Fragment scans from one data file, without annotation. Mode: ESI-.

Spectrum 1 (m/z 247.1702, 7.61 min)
96.9601 | 19; 247.1703 | 999

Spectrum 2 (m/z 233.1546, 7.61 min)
233.1546 | 999

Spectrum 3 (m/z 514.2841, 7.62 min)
57.1434 | 43; 143.9915 | 6; 514.2842 | 999

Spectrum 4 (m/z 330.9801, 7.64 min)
89.8863 | 26; 99.0383 | 20; 104.0193 | 25; 118.9924 | 38; 177.1671 | 22; 244.9851 | 27; 264.9907 | 36; 266.9865 | 40; 270.9996 | 31; 287.2010 | 81; 290.9868 | 330; 310.9939 | 188; 311.0124 | 43; 313.1829 | 27; 330.9792 | 999

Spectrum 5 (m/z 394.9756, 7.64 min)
52.9466 | 316; 59.0139 | 318; 59.0828 | 252; 68.1000 | 267; 78.9591 | 690; 96.9699 | 348; 170.9885 | 522; 220.9080 | 262; 235.7358 | 298; 288.9909 | 404; 313.2398 | 542; 314.9855 | 606; 330.9798 | 999; 334.9928 | 869; 346.9945 | 295; 354.9781 | 477; 355.0013 | 409; 361.4059 | 296; 374.9858 | 369; 394.9733 | 534

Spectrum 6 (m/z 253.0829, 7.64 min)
171.1391 | 22; 173.0973 | 8; 253.0829 | 999

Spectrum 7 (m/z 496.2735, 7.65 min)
69.0926 | 16; 229.0542 | 19; 307.9385 | 19; 334.0278 | 18; 381.9102 | 16; 471.3902 | 18; 496.2733 | 999

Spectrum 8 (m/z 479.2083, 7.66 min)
96.9601 | 111; 397.2055 | 999; 479.2072 | 49

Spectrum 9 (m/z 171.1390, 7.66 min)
89.0245 | 35; 171.1391 | 999

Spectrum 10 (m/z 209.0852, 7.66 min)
96.9602 | 188; 209.0854 | 999

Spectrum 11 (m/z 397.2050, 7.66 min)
96.9602 | 131; 397.2058 | 999

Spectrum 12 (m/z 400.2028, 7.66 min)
96.9603 | 38; 98.9560 | 184; 400.2068 | 999

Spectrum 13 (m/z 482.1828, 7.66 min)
96.9603 | 48; 397.2057 | 999; 482.1828 | 552

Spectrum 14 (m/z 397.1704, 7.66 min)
61.0409 | 10; 61.9885 | 9; 75.0043 | 10; 85.0297 | 10; 92.9281 | 23; 96.9602 | 66; 163.9492 | 9; 176.0036 | 9; 271.1685 | 20; 290.9861 | 25; 296.9979 | 10; 315.1376 | 12; 328.9834 | 12; 335.2588 | 9; 336.9910 | 13; 339.2001 | 16; 356.9774 | 27; 369.9278 | 9; 376.9804 | 15; 377.0053 | 12; 397.1692 | 999

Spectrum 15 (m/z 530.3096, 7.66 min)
74.0248 | 94; 448.3072 | 999; 470.2893 | 47; 530.3099 | 299

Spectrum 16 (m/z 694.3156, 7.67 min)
74.0248 | 80; 448.3074 | 999; 470.2890 | 56; 530.3106 | 292

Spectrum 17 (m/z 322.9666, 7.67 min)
59.0140 | 49; 76.9577 | 157; 116.9726 | 999; 141.0173 | 52; 158.9608 | 189; 240.9642 | 77; 282.9811 | 70; 302.9866 | 140

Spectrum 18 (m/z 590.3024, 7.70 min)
69.9991 | 16; 76.8858 | 16; 92.9274 | 18; 96.9603 | 16; 112.1349 | 19; 201.1349 | 19; 448.3056 | 28; 508.2637 | 102; 534.4382 | 18; 590.3019 | 999

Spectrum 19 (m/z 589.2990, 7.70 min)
65.4785 | 45; 589.2991 | 999

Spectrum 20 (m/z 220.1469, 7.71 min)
61.9884 | 11; 176.9518 | 9; 205.1233 | 24; 220.1470 | 999

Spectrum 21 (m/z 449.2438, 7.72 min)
96.9603 | 23; 205.1413 | 20; 225.0074 | 61; 226.0076 | 26; 227.0047 | 62; 236.7468 | 21; 286.2794 | 17; 305.0012 | 26; 351.1635 | 81; 369.1743 | 22; 388.9848 | 39; 391.2855 | 142; 449.2442 | 999

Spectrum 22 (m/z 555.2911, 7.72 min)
59.0140 | 45; 141.0172 | 113; 391.2859 | 387; 473.2884 | 999; 481.3143 | 49

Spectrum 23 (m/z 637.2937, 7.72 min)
59.0138 | 42; 96.0505 | 42; 98.0145 | 44; 116.1364 | 43; 141.0169 | 209; 200.9123 | 48; 323.3016 | 43; 363.0675 | 45; 391.2855 | 430; 406.8987 | 43; 413.2677 | 104; 443.4101 | 46; 473.2883 | 999; 549.1505 | 50; 555.2914 | 102

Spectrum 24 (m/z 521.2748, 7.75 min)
59.0139 | 146; 71.0140 | 99; 73.0845 | 82; 75.0090 | 108; 113.0245 | 208; 156.2021 | 90; 273.2752 | 99; 297.3425 | 103; 369.1744 | 192; 429.9257 | 105; 521.2762 | 999

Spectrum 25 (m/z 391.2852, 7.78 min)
391.2856 | 999

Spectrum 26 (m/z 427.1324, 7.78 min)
369.1743 | 999; 427.1331 | 588

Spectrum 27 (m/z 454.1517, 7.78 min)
369.1741 | 999; 372.1735 | 57; 454.1517 | 720

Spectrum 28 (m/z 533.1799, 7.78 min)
329.0020 | 41; 369.1742 | 999; 451.1776 | 256

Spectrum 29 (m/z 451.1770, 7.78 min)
369.1743 | 999; 451.1781 | 75

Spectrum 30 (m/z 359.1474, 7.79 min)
121.0296 | 87; 127.1129 | 127; 134.0374 | 344; 211.1316 | 61; 233.1547 | 63; 277.1446 | 999; 359.1479 | 73

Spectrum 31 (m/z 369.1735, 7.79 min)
96.9602 | 22; 369.1742 | 999

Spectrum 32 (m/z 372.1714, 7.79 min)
83.0501 | 6; 96.9600 | 5; 98.9561 | 31; 372.1739 | 999

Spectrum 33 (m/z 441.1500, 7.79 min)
134.0376 | 138; 211.1324 | 59; 233.1539 | 44; 258.9325 | 45; 277.1447 | 999; 316.9829 | 139; 336.9890 | 75; 359.1479 | 447

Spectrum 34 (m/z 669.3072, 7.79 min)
96.9601 | 47; 369.1738 | 999; 669.3054 | 173

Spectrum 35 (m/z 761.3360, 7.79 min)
369.1741 | 963; 687.5384 | 99; 761.3365 | 999

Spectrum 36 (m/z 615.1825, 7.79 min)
369.1738 | 999; 451.1770 | 344

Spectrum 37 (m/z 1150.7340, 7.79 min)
369.1740 | 999

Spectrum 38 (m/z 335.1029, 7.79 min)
74.9620 | 220; 121.0298 | 85; 127.1130 | 160; 134.0374 | 463; 178.9883 | 56; 187.0872 | 999; 191.9961 | 89; 233.1549 | 74; 277.1446 | 945; 294.9810 | 102; 314.9872 | 91; 335.1039 | 416

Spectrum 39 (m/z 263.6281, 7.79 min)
74.0248 | 999; 96.9600 | 135; 181.0543 | 84

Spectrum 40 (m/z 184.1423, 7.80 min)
98.9560 | 37; 113.9889 | 6; 184.1425 | 999
